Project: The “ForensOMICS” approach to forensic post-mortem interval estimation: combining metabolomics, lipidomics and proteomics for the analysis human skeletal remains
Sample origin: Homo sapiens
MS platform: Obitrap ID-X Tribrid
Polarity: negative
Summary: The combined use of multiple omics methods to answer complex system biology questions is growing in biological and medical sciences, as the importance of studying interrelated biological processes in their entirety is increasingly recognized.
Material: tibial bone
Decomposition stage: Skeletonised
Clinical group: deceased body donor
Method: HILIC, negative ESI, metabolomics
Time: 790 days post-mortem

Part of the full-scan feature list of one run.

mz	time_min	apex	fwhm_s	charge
567.410	2.89	4.7e4	7	-
446.304	2.89	4.6e4	5	1
465.168	2.89	3.0e4	13	-
525.364	2.89	2.7e4	7	-
526.805	2.89	2.3e4	15	-
370.078	2.89	2.2e4	18	-
453.124	2.89	2.2e4	4	-
590.279	2.90	7.5e4	8	1
580.384	2.90	5.7e4	5	1
683.153	2.90	4.8e4	8	-
641.511	2.90	4.5e4	6	-
451.322	2.90	4.0e4	6	1
419.301	2.90	3.8e4	6	-
747.527	2.90	3.7e4	7	-
540.269	2.90	3.2e4	4	-
367.320	2.90	3.1e4	9	-
375.206	2.90	2.6e4	4	-
689.171	2.90	2.4e4	8	-
467.301	2.91	8.1e4	7	-
685.560	2.91	7.8e4	7	1
1104.969	2.91	4.9e4	5	-
732.438	2.91	4.1e4	16	1
585.484	2.91	3.8e4	5	-
417.222	2.91	3.0e4	4	-
366.225	2.91	2.4e4	11	-
1106.967	2.91	2.2e4	5	-
621.183	2.91	2.2e4	5	-
361.269	2.92	9.3e4	7	-
567.086	2.92	8.8e4	5	1
633.340	2.92	7.2e4	13	1
379.177	2.92	6.5e4	6	1
387.285	2.92	6.2e4	5	1
510.986	2.92	5.2e4	12	-
606.438	2.92	5.2e4	5	1
449.159	2.92	4.7e4	6	1
508.372	2.92	3.8e4	7	1
553.354	2.92	3.7e4	5	-
780.562	2.92	3.7e4	12	1
643.374	2.92	3.3e4	9	-
894.647	2.92	3.2e4	7	1
